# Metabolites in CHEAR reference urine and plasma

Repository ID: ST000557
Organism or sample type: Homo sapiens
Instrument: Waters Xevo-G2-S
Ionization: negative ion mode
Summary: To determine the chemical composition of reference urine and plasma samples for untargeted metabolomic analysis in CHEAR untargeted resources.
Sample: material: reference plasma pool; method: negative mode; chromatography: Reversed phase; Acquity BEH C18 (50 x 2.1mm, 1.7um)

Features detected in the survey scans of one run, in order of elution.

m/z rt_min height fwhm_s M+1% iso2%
443.024 2.24 5.1e3 7 - -
314.995 2.25 1.5e4 9 - -
461.001 2.25 1.5e4 7 - -
405.014 2.25 1.4e4 17 - -
567.000 2.25 1.4e4 24 - -
437.005 2.25 1.3e4 16 - -
374.997 2.25 1.2e4 10 - -
581.007 2.25 1.1e4 18 - -
557.000 2.25 1.1e4 10 - -
446.993 2.25 1.1e4 6 - -
304.984 2.25 1.1e4 8 - -
450.985 2.25 9.9e3 20 - -
703.016 2.25 9.8e3 10 - -
729.018 2.25 9.3e3 6 - -
496.995 2.25 9.2e3 9 - -
362.988 2.25 9.2e3 12 - -
235.001 2.25 9.1e3 19 - -
372.986 2.25 9.0e3 14 - -
469.026 2.25 8.9e3 5 - -
773.016 2.25 8.6e3 5 - -
579.035 2.25 8.6e3 12 - -
524.988 2.25 8.3e3 10 - -
589.021 2.25 7.9e3 9 - -
433.019 2.25 7.8e3 13 - -
501.007 2.25 7.7e3 12 - -
593.007 2.25 7.0e3 7 - -
376.982 2.25 7.0e3 16 - -
551.026 2.25 6.4e3 15 - -
379.016 2.25 5.8e3 11 - -
717.012 2.25 5.4e3 11 - -
399.011 2.27 1.4e4 6 - -
242.987 2.27 1.4e4 24 - -
220.985 2.27 1.4e4 16 - -
373.013 2.27 1.4e4 11 - -
424.996 2.27 1.3e4 12 - -
262.997 2.27 1.3e4 11 - -
535.012 2.27 1.2e4 11 - -
369.003 2.27 1.2e4 10 - -
845.576 2.27 1.2e4 7 - -
605.013 2.27 1.2e4 9 - -
475.005 2.27 1.1e4 4 - -
489.005 2.27 1.1e4 12 - -
228.989 2.27 1.1e4 10 - -
356.988 2.27 1.1e4 9 - -
400.991 2.27 1.0e4 16 - -
376.988 2.27 1.0e4 19 - -
549.019 2.27 9.9e3 14 - -
659.033 2.27 9.4e3 15 - -
693.036 2.27 9.3e3 16 - -
640.999 2.27 8.5e3 11 - -
232.984 2.27 8.5e3 18 - -
244.985 2.27 8.3e3 25 - -
519.006 2.27 8.2e3 21 - -
644.999 2.27 8.0e3 8 - -
223.001 2.27 8.0e3 15 - -
525.015 2.27 8.0e3 10 - -
364.987 2.27 7.9e3 7 - -
717.033 2.27 7.7e3 19 - -
809.040 2.27 7.6e3 7 - -
355.015 2.27 7.6e3 9 - -
657.026 2.27 7.5e3 5 - -
683.030 2.27 7.1e3 11 - -
753.034 2.27 6.7e3 9 - -
188.997 2.27 6.4e3 12 - -
553.029 2.27 6.3e3 7 - -
428.983 2.27 6.2e3 11 - -
196.984 2.27 5.7e3 8 - -
476.983 2.27 5.7e3 5 - -
559.032 2.27 5.5e3 5 - -
588.993 2.27 5.3e3 8 - -
228.985 2.29 1.4e4 10 - -
619.020 2.29 1.4e4 16 - -
388.998 2.29 1.3e4 5 - -
350.988 2.29 1.3e4 10 - -
689.023 2.29 1.1e4 14 - -
741.042 2.29 1.0e4 8 - -
462.995 2.29 9.5e3 10 - -
392.988 2.29 9.4e3 16 - -
469.006 2.29 9.1e3 9 - -
662.999 2.29 8.6e3 13 - -
470.993 2.29 8.4e3 12 - -
508.993 2.29 8.4e3 13 - -
595.038 2.29 8.2e3 13 - -
480.986 2.29 8.1e3 8 - -
344.984 2.29 7.9e3 5 - -
635.017 2.29 7.8e3 18 - -
807.021 2.29 7.4e3 17 - -
787.035 2.29 7.4e3 19 - -
349.015 2.29 7.3e3 9 - -
182.046 2.29 7.1e3 8 - -
735.027 2.29 6.9e3 10 - -
206.989 2.29 6.5e3 9 - -
269.003 2.29 6.4e3 17 - -
130.993 2.29 5.8e3 18 - -
641.043 2.29 5.6e3 13 - -
505.008 2.30 1.3e4 16 - -
611.016 2.30 1.1e4 6 - -
551.014 2.30 1.1e4 14 - -
705.016 2.30 1.1e4 12 - -
448.990 2.30 1.0e4 16 - -
657.004 2.30 1.0e4 8 - -
292.986 2.30 9.9e3 15 - -
238.993 2.30 9.8e3 10 - -
307.007 2.30 9.6e3 13 - -
645.034 2.30 9.5e3 11 - -
701.033 2.30 9.5e3 12 - -
340.981 2.30 9.1e3 16 - -
396.985 2.30 8.8e3 8 - -
677.007 2.30 8.5e3 11 - -
352.980 2.30 8.1e3 12 - -
408.986 2.30 8.1e3 17 - -
409.009 2.30 8.1e3 10 - -
755.026 2.30 7.5e3 9 - -
691.002 2.30 7.5e3 16 - -
709.037 2.30 7.4e3 8 - -
412.983 2.30 7.4e3 19 - -
655.035 2.30 6.6e3 11 - -
176.998 2.30 6.4e3 21 - -
627.012 2.30 6.2e3 7 - -
887.023 2.30 6.2e3 6 - -
462.983 2.30 6.1e3 9 - -
759.002 2.30 6.1e3 11 - -
364.980 2.30 5.8e3 7 - -
288.984 2.30 5.2e3 14 - -
312.994 2.32 1.4e4 22 - -
299.000 2.32 1.1e4 18 - -
631.001 2.32 1.1e4 14 - -
561.008 2.32 1.1e4 9 - -
432.997 2.32 9.8e3 10 - -
380.987 2.32 9.7e3 11 - -
719.031 2.32 8.6e3 9 - -
617.008 2.32 8.3e3 7 - -
695.000 2.32 8.1e3 7 - -
580.990 2.32 8.0e3 6 - -
411.129 2.32 8.0e3 5 - -
330.981 2.32 7.9e3 9 - -
240.987 2.32 7.7e3 16 - -
485.013 2.32 7.6e3 11 - -
478.986 2.32 7.6e3 9 - -
413.013 2.32 7.3e3 13 - -
418.999 2.32 6.9e3 21 - -
446.986 2.32 6.9e3 7 - -
583.002 2.32 6.6e3 6 - -
272.990 2.32 6.4e3 13 - -
505.025 2.32 5.9e3 18 - -
304.991 2.34 1.3e4 10 - -
342.988 2.34 1.2e4 16 - -
465.002 2.34 1.1e4 13 - -
262.993 2.34 1.1e4 4 - -
493.009 2.34 1.1e4 8 - -
314.987 2.34 1.0e4 9 - -
360.992 2.34 8.8e3 13 - -
411.000 2.34 8.7e3 12 - -
495.021 2.34 8.5e3 10 - -
226.760 2.34 8.3e3 5 - -
789.036 2.34 7.1e3 5 - -
521.020 2.34 6.9e3 12 - -
841.036 2.34 6.4e3 19 - -
500.984 2.34 5.2e3 8 - -
382.998 2.36 1.2e4 19 - -
396.998 2.36 9.8e3 14 - -
727.024 2.36 9.3e3 6 - -
529.022 2.36 9.3e3 9 - -
472.993 2.36 8.1e3 9 - -
523.015 2.36 7.1e3 12 - -
576.998 2.36 7.1e3 5 - -
695.035 2.36 6.8e3 8 - -
435.017 2.36 6.1e3 12 - -
721.014 2.36 5.2e3 11 - -
410.981 2.36 4.8e3 9 - -
318.989 2.37 1.3e4 10 - -
773.593 2.37 1.3e4 4 - -
78.919 2.37 1.2e4 4 - -
422.994 2.37 9.0e3 8 - -
661.020 2.37 6.0e3 9 - -
481.023 2.37 5.9e3 16 - -
559.008 2.39 1.1e4 9 - -
589.011 2.39 9.8e3 9 - -
434.986 2.39 7.2e3 22 - -
194.990 2.39 7.2e3 9 - -
416.987 2.39 7.1e3 11 - -
623.018 2.39 6.9e3 6 - -
483.015 2.39 6.1e3 4 - -
378.983 2.39 5.2e3 9 - -
331.009 2.39 4.7e3 4 - -
387.001 2.41 1.1e4 11 - -
259.004 2.41 9.7e3 7 - -
423.012 2.41 9.3e3 9 - -
364.991 2.41 8.2e3 8 - -
527.016 2.41 7.9e3 9 - -
611.008 2.41 7.6e3 7 - -
332.987 2.41 6.8e3 8 - -
603.028 2.41 6.6e3 9 - -
550.999 2.41 6.5e3 7 - -
461.020 2.41 6.3e3 4 - -
283.006 2.41 6.3e3 10 - -
543.016 2.41 6.1e3 12 - -
282.982 2.41 6.1e3 6 - -
266.741 2.41 6.0e3 9 - -
329.005 2.41 5.8e3 14 - -
584.995 2.41 5.7e3 6 - -
675.009 2.41 5.0e3 6 - -
392.982 2.41 5.0e3 8 - -
554.994 2.41 4.6e3 12 - -
289.012 2.41 4.3e3 14 - -
659.019 2.42 1.1e4 9 - -
291.007 2.42 1.0e4 6 - -
374.991 2.42 9.9e3 8 - -
380.994 2.42 9.7e3 14 - -
625.026 2.42 6.8e3 7 - -
502.994 2.42 5.0e3 9 - -
599.028 2.42 4.5e3 7 - -
532.991 2.42 4.3e3 6 - -
1090.683 2.44 6.9e3 4 - -
370.992 2.44 6.5e3 11 - -
480.993 2.44 5.9e3 5 - -
427.012 2.44 5.5e3 18 - -
651.037 2.44 4.8e3 8 - -
501.032 2.44 4.8e3 7 - -
1087.663 2.46 1.1e4 5 - -
350.999 2.46 9.7e3 4 - -
322.996 2.46 9.0e3 7 - -
709.026 2.46 7.1e3 7 - -
354.984 2.46 5.6e3 14 - -
506.998 2.46 4.8e3 5 - -
437.015 2.47 6.0e3 5 - -
355.010 2.47 5.1e3 20 - -
539.016 2.47 4.5e3 8 - -
630.361 2.49 6.1e3 6 - -
387.008 2.49 4.5e3 10 - -
783.031 2.49 3.8e3 7 - -
571.011 2.49 3.6e3 8 - -
418.983 2.51 2.9e3 13 - -
414.990 2.53 4.0e3 10 - -
705.025 2.53 3.6e3 15 - -
593.290 2.55 7.3e3 11 - -
389.001 2.55 7.2e3 11 - -
453.000 2.55 7.1e3 20 - -
367.008 2.55 6.5e3 19 - -
380.987 2.55 6.1e3 10 - -
631.017 2.55 5.8e3 8 - -
508.997 2.55 5.2e3 5 - -
580.994 2.55 5.1e3 13 - -
449.019 2.55 4.2e3 4 - -
503.022 2.55 3.4e3 14 - -
904.397 2.56 1.3e4 6 - -
417.000 2.56 9.1e3 9 - -
714.389 2.56 8.5e3 6 - -
785.338 2.56 7.6e3 6 - -
448.993 2.56 6.7e3 13 - -
516.999 2.56 6.5e3 12 - -
901.560 2.56 6.2e3 6 - -
268.991 2.56 6.1e3 8 - -
381.016 2.56 5.1e3 10 - -
723.023 2.56 4.7e3 9 - -
545.025 2.56 4.7e3 9 - -
369.008 2.56 4.2e3 11 - -
621.016 2.56 3.7e3 10 - -
593.006 2.56 3.5e3 7 - -
343.006 2.56 3.4e3 10 - -
626.992 2.56 3.3e3 8 - -
609.006 2.56 3.2e3 8 - -
587.025 2.56 3.0e3 11 - -
775.048 2.56 2.8e3 12 - -
735.010 2.56 2.5e3 14 - -
188.982 2.58 1.3e4 11 - -
886.569 2.58 1.0e4 8 - -
833.518 2.58 9.4e3 8 - -
302.992 2.58 8.3e3 7 - -
859.540 2.58 7.1e3 7 - -
352.985 2.58 6.5e3 12 - -
595.025 2.58 6.0e3 10 - -
690.265 2.58 5.5e3 6 - -
264.996 2.58 5.4e3 7 - -
400.988 2.58 5.3e3 5 - -
270.987 2.58 5.3e3 13 - -
715.016 2.58 5.0e3 11 - -
323.006 2.58 4.8e3 9 - -
906.381 2.58 4.6e3 7 - -
763.029 2.58 3.7e3 7 - -
376.984 2.58 3.6e3 9 - -
929.041 2.58 2.7e3 7 - -
130.997 2.60 1.0e4 17 - -
886.528 2.60 7.1e3 7 - -
463.015 2.60 6.0e3 10 - -
857.498 2.60 5.5e3 6 - -
858.537 2.60 4.8e3 6 - -
691.032 2.60 4.7e3 7 - -
280.982 2.60 4.2e3 5 - -
839.038 2.60 4.1e3 16 - -
471.012 2.60 4.0e3 9 - -
342.983 2.60 3.8e3 10 - -
478.995 2.60 3.6e3 6 - -
426.982 2.60 3.1e3 7 - -
629.000 2.61 1.2e4 7 - -
613.009 2.61 6.0e3 10 - -
276.995 2.61 5.6e3 11 - -
549.002 2.61 5.1e3 8 - -
248.995 2.61 4.9e3 5 - -
537.010 2.61 4.7e3 4 - -
701.019 2.61 4.5e3 14 - -
862.560 2.61 4.1e3 5 - -
320.983 2.61 4.1e3 12 - -
397.004 2.61 3.8e3 11 - -
442.996 2.61 3.7e3 7 - -
322.989 2.61 3.3e3 6 - -
383.050 2.63 1.1e4 6 - -
154.998 2.63 1.0e4 16 - -
466.997 2.63 5.7e3 9 - -
401.007 2.63 5.2e3 12 - -
328.989 2.63 5.1e3 9 - -
406.984 2.63 4.8e3 9 - -
135.971 2.63 4.7e3 7 - -
739.025 2.63 4.6e3 11 - -
270.980 2.63 4.2e3 13 - -
257.004 2.63 4.1e3 13 - -
579.033 2.63 4.0e3 10 - -
247.004 2.63 3.9e3 12 - -
575.003 2.63 3.9e3 10 - -
236.981 2.63 3.6e3 8 - -
438.971 2.63 3.1e3 6 - -
499.026 2.63 2.8e3 8 - -
587.017 2.65 5.2e3 9 - -
366.987 2.65 4.9e3 11 - -
302.984 2.65 4.6e3 7 - -
362.991 2.65 4.4e3 18 - -
348.999 2.65 4.2e3 11 - -
569.004 2.65 3.8e3 10 - -
452.986 2.65 3.6e3 6 - -
545.016 2.65 3.5e3 9 - -
390.991 2.66 6.4e3 14 - -
218.989 2.66 6.2e3 9 - -
336.987 2.66 6.0e3 13 - -
631.008 2.66 5.8e3 7 - -
242.985 2.66 4.4e3 7 - -
286.986 2.66 4.3e3 7 - -
282.995 2.66 4.1e3 7 - -
485.012 2.66 4.0e3 7 - -
110.983 2.66 3.4e3 9 - -
305.006 2.66 3.4e3 12 - -
549.017 2.68 3.6e3 6 - -
583.032 2.68 3.4e3 11 - -
224.995 2.68 3.3e3 6 - -
191.059 2.70 1.3e4 14 - -
439.003 2.70 5.9e3 9 - -
519.011 2.70 5.9e3 7 - -
394.994 2.70 5.0e3 14 - -
577.019 2.70 4.3e3 14 - -
773.015 2.70 4.2e3 7 - -
517.010 2.70 4.0e3 17 - -
523.008 2.70 4.0e3 4 - -
556.997 2.70 3.7e3 11 - -
363.012 2.70 3.3e3 18 - -
649.017 2.70 2.8e3 8 - -
373.019 2.70 2.5e3 8 - -
473.009 2.72 6.3e3 5 - -
555.010 2.72 6.1e3 9 - -
581.019 2.72 5.3e3 16 - -
719.023 2.72 4.9e3 18 - -
483.020 2.72 4.3e3 7 - -
641.006 2.72 4.3e3 8 - -
645.002 2.72 4.3e3 17 - -
314.983 2.72 4.2e3 11 - -
809.014 2.72 3.9e3 7 - -
611.007 2.72 3.8e3 9 - -
435.007 2.72 3.7e3 9 - -
486.986 2.72 3.6e3 5 - -
426.991 2.72 3.4e3 9 - -
771.028 2.72 3.4e3 5 - -
651.038 2.72 3.1e3 6 - -
383.004 2.72 3.0e3 9 - -
717.000 2.72 3.0e3 7 - -
835.029 2.72 2.4e3 5 - -
425.001 2.73 5.5e3 8 - -
629.020 2.73 5.1e3 6 - -
134.865 2.73 5.1e3 7 - -
413.008 2.73 5.1e3 11 - -
505.016 2.73 4.7e3 11 - -
597.032 2.73 4.4e3 16 - -
559.025 2.73 4.4e3 4 - -
625.001 2.73 4.0e3 5 - -
330.985 2.73 4.0e3 12 - -
789.015 2.73 4.0e3 6 - -
673.005 2.73 3.8e3 4 - -
410.988 2.73 3.5e3 6 - -
921.044 2.73 3.5e3 8 - -
725.009 2.73 3.4e3 8 - -
803.033 2.73 3.4e3 8 - -
897.042 2.73 2.9e3 17 - -
833.021 2.73 2.9e3 8 - -
502.989 2.73 2.6e3 7 - -
155.866 2.75 1.3e4 5 - -
653.000 2.75 6.1e3 9 - -
565.007 2.75 5.2e3 13 - -
490.999 2.75 5.1e3 15 - -
461.015 2.75 4.0e3 4 - -
447.008 2.75 3.3e3 6 - -
494.586 2.78 9.9e3 4 - -
120.929 2.78 7.7e3 3 - -
786.471 2.78 3.6e3 9 - -
